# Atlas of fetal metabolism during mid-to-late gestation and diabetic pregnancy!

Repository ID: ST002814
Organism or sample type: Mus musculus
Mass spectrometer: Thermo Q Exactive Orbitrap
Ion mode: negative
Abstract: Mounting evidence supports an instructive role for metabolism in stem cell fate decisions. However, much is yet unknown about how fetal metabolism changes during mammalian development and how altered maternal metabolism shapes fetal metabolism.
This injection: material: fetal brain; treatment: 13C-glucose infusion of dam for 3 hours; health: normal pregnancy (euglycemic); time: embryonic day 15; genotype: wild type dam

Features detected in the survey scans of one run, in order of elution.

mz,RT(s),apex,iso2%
396.859,1087,2.9e4,-
346.886,1087,2.6e4,-
384.874,1087,2.2e4,-
101.979,1087,2.2e4,-
432.856,1087,2.1e4,-
682.764,1087,2.0e4,-
210.079,1087,1.9e4,-
323.881,1087,1.6e4,-
406.868,1087,1.4e4,-
348.386,1091,7.4e4,-
495.832,1091,5.8e4,-
505.831,1091,5.4e4,-
419.865,1091,5.4e4,-
548.813,1091,5.3e4,-
333.897,1091,4.3e4,-
452.850,1091,4.1e4,-
591.799,1091,3.8e4,-
485.836,1091,3.5e4,-
472.847,1091,3.0e4,-
621.791,1091,2.6e4,-
313.916,1091,1.8e4,-
151.038,1091,1.4e4,-
546.822,1094,2.0e5,-
314.898,1094,9.8e4,-
368.382,1094,7.1e4,-
732.088,1094,5.3e4,-
100.972,1094,4.9e4,-
538.817,1094,4.4e4,-
558.813,1094,4.4e4,-
644.781,1094,3.6e4,-
611.795,1094,2.8e4,-
439.860,1094,2.8e4,-
697.763,1094,2.5e4,-
788.734,1094,2.5e4,-
727.753,1094,2.4e4,-
919.690,1094,2.2e4,-
184.987,1094,2.1e4,-
91.637,1094,2.0e4,-
770.740,1094,1.9e4,-
661.772,1094,1.5e4,-
685.770,1097,2.0e5,-
738.753,1097,1.5e5,-
771.738,1097,1.5e5,-
654.783,1097,1.3e5,-
791.735,1097,1.0e5,-
526.824,1097,9.1e4,-
802.735,1097,8.8e4,-
401.367,1097,8.3e4,-
601.800,1097,8.1e4,-
844.718,1097,7.9e4,-
100.957,1097,7.4e4,-
707.764,1097,7.2e4,-
683.435,1097,7.0e4,-
182.954,1097,6.8e4,-
696.772,1097,6.3e4,-
754.078,1097,5.6e4,-
897.701,1097,5.6e4,-
838.053,1097,5.6e4,-
666.277,1097,5.3e4,-
983.666,1097,5.0e4,-
749.757,1097,4.6e4,-
855.720,1097,4.5e4,-
813.728,1097,4.5e4,-
767.410,1097,4.4e4,-
182.896,1097,4.2e4,-
613.295,1097,4.2e4,-
719.258,1097,4.0e4,-
122.929,1097,3.9e4,-
873.375,1097,3.5e4,-
758.748,1097,3.5e4,-
590.812,1097,3.2e4,-
895.364,1097,3.1e4,-
633.291,1097,2.9e4,-
295.404,1097,2.7e4,-
825.222,1097,2.6e4,-
704.762,1097,2.6e4,-
970.675,1097,2.2e4,-
708.264,1097,2.0e4,-
173.080,1097,1.8e4,-
103.013,1097,1.8e4,-
184.892,1097,1.4e4,-
632.788,1101,1.8e5,-
484.848,1101,1.3e5,-
453.847,1101,1.0e5,-
268.923,1101,9.9e4,-
182.987,1101,9.3e4,-
100.987,1101,9.1e4,-
378.884,1101,8.1e4,-
908.702,1101,8.0e4,-
789.399,1101,7.0e4,-
877.703,1101,6.7e4,-
760.746,1101,6.5e4,-
122.950,1101,5.8e4,-
866.711,1101,4.6e4,-
122.961,1101,4.4e4,-
356.902,1101,4.2e4,-
686.272,1101,3.9e4,-
655.285,1101,3.9e4,-
739.255,1101,3.8e4,-
560.313,1101,3.8e4,-
580.309,1101,3.4e4,-
643.793,1101,3.4e4,-
122.969,1101,3.3e4,-
253.926,1101,3.2e4,-
188.929,1101,3.2e4,-
440.884,1101,3.1e4,-
772.241,1101,2.9e4,-
84.989,1101,2.9e4,-
81.989,1101,2.9e4,-
228.956,1101,2.7e4,-
810.724,1101,2.4e4,-
166.948,1101,2.4e4,-
106.039,1101,2.3e4,-
864.710,1101,2.1e4,-
193.106,1101,2.0e4,-
140.958,1101,1.9e4,-
183.023,1101,1.7e4,-
96.987,1104,2.0e5,-
145.982,1104,2.0e5,-
200.956,1104,1.3e5,-
100.000,1104,1.3e5,-
277.923,1104,1.1e5,-
134.984,1104,1.1e5,-
100.996,1104,1.1e5,-
147.961,1104,5.6e4,-
124.000,1104,5.5e4,-
187.954,1104,5.4e4,-
343.895,1104,5.3e4,-
652.786,1104,4.6e4,-
246.941,1104,4.5e4,-
82.973,1104,4.3e4,-
799.722,1104,3.9e4,-
165.972,1104,3.6e4,-
143.031,1104,3.4e4,-
852.709,1104,3.3e4,-
115.000,1104,3.2e4,-
716.753,1104,3.1e4,-
359.890,1104,2.8e4,-
204.969,1104,2.4e4,-
99.041,1104,2.3e4,-
293.918,1104,2.2e4,-
164.976,1104,2.2e4,-
190.953,1104,1.8e4,-
673.761,1108,9.8e4,-
620.780,1108,9.1e4,-
726.744,1108,7.9e4,-
693.757,1108,7.8e4,-
640.774,1108,7.2e4,-
182.955,1108,6.8e4,-
946.659,1108,6.5e4,-
587.794,1108,6.3e4,-
567.798,1108,6.3e4,-
746.743,1108,6.2e4,-
237.931,1108,5.9e4,-
779.726,1108,5.1e4,-
662.770,1108,4.9e4,-
160.963,1108,4.5e4,-
178.974,1108,4.5e4,-
609.785,1108,4.0e4,-
123.001,1108,3.8e4,-
821.714,1108,3.8e4,-
715.750,1108,3.7e4,-
768.733,1108,2.8e4,-
99.005,1108,2.1e4,-
86.023,1108,1.7e4,-
114.956,1108,1.5e4,-
375.867,1111,1.9e5,-
456.832,1111,1.9e5,-
522.803,1111,1.8e5,-
628.767,1111,1.8e5,-
840.695,1111,1.5e5,-
734.730,1111,1.3e5,-
100.973,1111,9.9e4,-
562.795,1111,9.0e4,-
500.822,1111,7.1e4,-
183.028,1111,3.8e4,-
288.894,1114,1.3e5,-
472.805,1114,1.1e5,-
538.777,1114,1.1e5,-
246.902,1114,4.6e4,-
312.873,1114,3.6e4,-
187.933,1118,8.6e4,-
178.932,1118,8.3e4,-
222.922,1118,7.3e4,-
388.850,1118,4.8e4,-
328.848,1118,4.5e4,-
410.832,1118,3.7e4,-
304.868,1121,2.1e5,-
464.761,1121,2.1e5,-
382.816,1121,1.9e5,-
262.876,1121,9.0e4,-
202.938,1121,7.5e4,-
548.743,1121,7.0e4,-
116.970,1121,6.6e4,-
426.806,1121,6.6e4,-
466.759,1121,4.6e4,-
216.929,1121,4.4e4,-
243.979,1121,2.9e4,-
266.912,1121,2.6e4,-
480.735,1125,1.7e5,-
